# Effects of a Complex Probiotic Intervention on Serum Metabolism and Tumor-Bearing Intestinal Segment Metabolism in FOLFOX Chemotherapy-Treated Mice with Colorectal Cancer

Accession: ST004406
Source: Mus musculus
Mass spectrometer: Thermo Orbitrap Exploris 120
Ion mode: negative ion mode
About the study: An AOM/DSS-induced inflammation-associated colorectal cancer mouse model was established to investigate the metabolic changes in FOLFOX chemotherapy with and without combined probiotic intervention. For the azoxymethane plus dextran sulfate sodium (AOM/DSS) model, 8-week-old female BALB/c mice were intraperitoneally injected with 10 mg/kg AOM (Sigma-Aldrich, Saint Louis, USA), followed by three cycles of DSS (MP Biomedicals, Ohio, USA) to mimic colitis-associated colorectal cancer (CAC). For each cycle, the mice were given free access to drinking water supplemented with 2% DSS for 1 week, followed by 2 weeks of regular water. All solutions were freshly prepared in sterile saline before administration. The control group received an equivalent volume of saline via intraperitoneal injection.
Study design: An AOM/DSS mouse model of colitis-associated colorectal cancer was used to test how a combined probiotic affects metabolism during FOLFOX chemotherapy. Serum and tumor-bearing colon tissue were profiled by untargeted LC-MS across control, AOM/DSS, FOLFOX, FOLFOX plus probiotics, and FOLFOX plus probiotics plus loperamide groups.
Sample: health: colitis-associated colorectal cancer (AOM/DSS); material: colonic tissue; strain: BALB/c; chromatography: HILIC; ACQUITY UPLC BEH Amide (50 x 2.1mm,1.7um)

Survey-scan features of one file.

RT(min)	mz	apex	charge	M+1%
4.13	216.135	2.0e5	-	-
4.13	154.036	1.1e5	-	-
4.15	220.983	1.1e5	-	-
4.15	236.004	1.0e5	-	-
4.15	604.208	9.5e4	-	-
4.16	271.056	8.6e5	-	-
4.16	138.980	8.4e5	-	-
4.16	242.006	6.2e5	-	-
4.16	323.028	3.7e5	-	-
4.16	311.014	2.6e5	-	-
4.16	235.008	2.5e5	-	-
4.16	329.029	2.2e5	-	-
4.16	162.030	2.2e5	-	-
4.16	298.069	2.0e5	-	-
4.16	284.017	1.6e5	-	-
4.16	260.040	1.1e5	-	-
4.16	313.989	1.1e5	-	-
4.16	547.120	1.1e5	-	-
4.16	278.000	1.0e5	-	-
4.16	189.040	9.6e4	-	-
4.16	232.129	9.1e4	-	-
4.17	218.030	2.0e5	-	-
4.17	285.995	1.7e5	-	-
4.18	175.024	8.1e5	-	-
4.18	359.063	7.8e5	1	10
4.18	375.037	2.4e5	-	-
4.18	441.067	1.7e5	-	-
4.18	457.042	1.7e5	-	-
4.18	272.088	1.6e5	-	-
4.18	157.014	1.2e5	-	-
4.18	435.047	1.2e5	-	-
4.18	259.140	1.2e5	-	-
4.18	449.058	1.0e5	-	-
4.18	422.059	9.7e4	-	-
4.19	445.052	2.8e5	-	-
4.19	244.022	1.9e5	-	-
4.19	247.989	1.6e5	-	-
4.19	382.051	1.3e5	-	-
4.21	376.042	3.7e5	-	-
4.21	398.026	1.4e5	-	-
4.21	236.952	1.2e5	-	-
4.21	392.016	1.1e5	-	-
4.22	347.039	7.2e5	1	13
4.22	143.991	3.9e5	-	-
4.22	369.020	1.8e5	-	-
4.22	131.998	1.1e5	-	-
4.22	274.032	1.0e5	-	-
4.22	243.027	9.6e4	-	-
4.23	300.048	1.0e6	1	10
4.23	217.002	9.0e5	-	-
4.23	254.014	5.8e5	-	-
4.23	209.975	5.3e5	-	-
4.23	132.995	4.4e5	-	-
4.23	204.014	2.2e5	-	-
4.23	199.001	1.5e5	-	-
4.23	170.991	1.4e5	-	-
4.23	273.156	1.2e5	-	-
4.24	146.965	1.2e6	-	-
4.24	235.953	9.0e5	-	-
4.24	274.975	1.1e5	-	-
4.24	356.170	9.3e4	-	-
4.25	261.072	5.3e5	-	-
4.25	101.980	3.4e5	-	-
4.25	313.930	2.3e5	-	-
4.25	302.146	1.7e5	-	-
4.27	482.100	1.3e5	-	-
4.27	170.978	9.6e4	-	-
4.28	275.088	1.2e6	1	12
4.28	297.069	2.2e5	-	-
4.28	247.056	1.4e5	-	-
4.29	330.995	6.2e5	-	-
4.29	200.965	4.5e5	-	-
4.29	426.020	3.7e5	1	10
4.29	196.975	1.9e5	-	-
4.29	329.999	1.6e5	-	-
4.30	262.953	7.9e5	-	-
4.30	281.014	3.2e5	1	11
4.30	338.065	2.9e5	-	-
4.30	110.970	2.6e5	-	-
4.30	274.140	2.3e5	-	-
4.31	282.974	7.8e5	-	-
4.31	232.952	5.5e5	-	-
4.31	244.969	3.9e5	-	-
4.31	310.929	3.4e5	-	-
4.31	322.043	3.3e5	1	11
4.31	317.027	2.7e5	-	-
4.31	214.941	2.5e5	-	-
4.31	176.956	2.0e5	-	-
4.31	254.899	1.9e5	-	-
4.31	274.933	1.7e5	-	-
4.31	258.959	1.6e5	-	-
4.31	310.956	1.2e5	-	-
4.31	415.003	1.2e5	-	-
4.31	266.951	1.1e5	-	-
4.31	239.952	9.3e4	-	-
4.33	172.957	3.0e5	-	-
4.33	202.119	1.2e5	-	-
4.34	289.032	5.8e5	1	8
4.34	304.999	9.6e4	-	-
4.36	289.114	5.1e5	-	-
4.36	362.049	3.7e5	1	11
4.36	154.947	2.3e5	-	-
4.36	311.096	1.3e5	-	-
4.36	192.961	9.5e4	-	-
4.37	173.965	6.0e5	-	-
4.37	205.035	1.9e5	-	-
4.39	640.139	1.9e5	-	-
4.41	340.930	3.0e5	1	16
4.42	370.998	3.1e5	-	-
4.42	281.978	2.3e5	-	-
4.42	281.003	1.5e5	-	-
4.42	359.973	1.4e5	-	-
4.42	447.061	9.9e4	-	-
4.42	200.954	9.3e4	-	-
4.43	366.982	6.4e5	-	-
4.43	341.024	5.7e5	1	10
4.43	519.050	5.0e5	1	13
4.43	425.079	4.7e5	-	-
4.43	349.016	4.5e5	1	9
4.43	343.999	3.8e5	-	-
4.43	541.032	2.5e5	-	-
4.43	314.975	2.4e5	-	-
4.43	336.999	2.0e5	-	-
4.43	258.037	1.6e5	-	-
4.43	460.985	1.1e5	-	-
4.43	557.006	9.9e4	-	-
4.43	423.028	9.5e4	-	-
4.43	386.973	9.4e4	-	-
4.45	356.999	8.4e5	1	9
4.45	378.980	6.0e5	1	7
4.45	476.957	2.7e5	-	-
4.45	394.955	2.4e5	-	-
4.45	282.957	1.7e5	-	-
4.45	498.939	1.4e5	-	-
4.45	371.973	9.9e4	-	-
4.46	283.974	9.7e4	-	-
4.46	191.028	9.4e4	-	-
4.46	492.931	9.1e4	-	-
4.47	117.019	3.7e5	-	-
4.47	582.116	3.5e5	-	-
4.49	400.040	1.9e5	-	-
4.49	519.999	1.2e5	-	-
4.49	221.059	1.0e5	-	-
4.50	256.969	8.9e5	-	-
4.50	212.980	7.1e5	-	-
4.50	222.014	5.4e5	-	-
4.50	224.989	2.2e5	-	-
4.50	136.964	1.4e5	-	-
4.50	304.017	1.2e5	-	-
4.50	422.022	1.1e5	-	-
4.50	251.988	1.1e5	-	-
4.52	308.977	5.6e5	-	-
4.52	275.943	3.4e5	-	-
4.52	400.988	3.4e5	-	-
4.52	303.012	3.2e5	-	-
4.52	379.929	2.9e5	-	-
4.52	387.116	2.3e5	-	-
4.52	341.972	2.2e5	-	-
4.52	416.964	1.8e5	-	-
4.52	217.988	1.6e5	-	-
4.52	520.948	1.4e5	-	-
4.52	258.985	1.3e5	-	-
4.52	422.971	1.2e5	-	-
4.52	618.925	1.1e5	-	-
4.52	438.945	9.8e4	-	-
4.53	259.970	1.1e6	-	-
4.53	357.946	7.8e5	1	9
4.53	281.030	3.4e5	-	-
4.53	373.921	2.5e5	-	-
4.53	498.966	2.3e5	-	-
4.53	306.961	2.0e5	-	-
4.53	297.954	1.8e5	-	-
4.53	596.942	1.7e5	-	-
4.53	377.920	1.2e5	-	-
4.53	574.960	1.1e5	-	-
4.53	318.986	1.1e5	-	-
4.53	536.921	9.7e4	-	-
4.54	395.903	2.0e5	-	-
4.54	254.899	1.8e5	-	-
4.54	335.965	1.7e5	-	-
4.54	219.977	1.7e5	-	-
4.54	471.898	1.6e5	-	-
4.54	514.938	1.0e5	-	-
4.55	455.925	3.0e5	-	-
4.55	477.906	2.0e5	-	-
4.55	291.082	1.9e5	-	-
4.55	493.880	1.7e5	-	-
4.55	575.883	1.6e5	-	-
4.55	330.095	1.4e5	-	-
4.55	694.919	1.3e5	-	-
4.55	591.855	1.2e5	-	-
4.55	252.951	1.1e5	-	-
4.56	191.010	1.4e5	-	-
4.56	368.050	1.0e5	-	-
4.57	709.119	3.1e5	1	29
4.57	305.068	3.0e5	2	24
4.57	208.946	1.6e5	-	-
4.57	633.125	1.5e5	-	-
4.57	553.901	1.5e5	-	-
4.57	433.941	1.1e5	-	-
